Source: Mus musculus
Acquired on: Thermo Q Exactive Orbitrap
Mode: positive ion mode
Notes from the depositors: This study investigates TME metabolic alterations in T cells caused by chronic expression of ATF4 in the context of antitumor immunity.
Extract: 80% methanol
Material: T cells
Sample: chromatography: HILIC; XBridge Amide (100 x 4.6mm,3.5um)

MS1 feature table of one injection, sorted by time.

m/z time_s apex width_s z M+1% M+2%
220.108 410 3.9e4 45 - - -
208.064 410 2.5e4 24 - - -
129.074 410 1.9e4 93 - - -
147.055 410 1.6e4 12 - - -
139.123 412 1.0e5 14 - - -
446.259 413 1.3e5 9 - - -
162.128 413 5.4e4 14 - - -
154.086 413 4.3e4 319 - - -
146.154 413 3.1e4 7 - - -
133.060 413 2.6e4 97 - - -
156.984 413 2.3e4 45 - - -
118.050 413 1.9e4 24 - - -
259.129 413 1.7e4 24 - - -
152.082 413 1.7e4 10 - - -
218.121 413 1.7e4 14 - - -
402.232 415 2.5e5 10 1 17 -
407.188 415 8.6e4 9 - - -
174.112 415 7.4e4 116 - - -
183.149 415 4.9e4 10 - - -
365.308 415 4.1e4 9 - - -
162.112 415 3.6e4 24 - - -
169.133 415 3.4e4 16 - - -
195.977 415 2.4e4 26 - - -
174.076 415 1.9e4 31 - - -
135.080 415 1.8e4 16 - - -
120.966 417 1.6e5 10 - - -
104.992 417 6.1e4 9 - - -
134.027 417 4.9e4 16 - - -
141.999 417 4.9e4 7 - - -
192.138 417 3.0e4 17 - - -
133.071 417 3.0e4 16 - - -
126.128 417 1.7e4 9 - - -
358.206 419 4.5e5 12 1 15 -
363.162 419 1.7e5 10 - - -
127.073 419 1.6e5 14 - - -
253.227 419 9.6e4 10 - - -
269.222 419 7.3e4 24 - - -
423.162 419 7.2e4 9 - - -
180.138 419 2.6e4 10 - - -
754.922 419 2.4e4 7 - - -
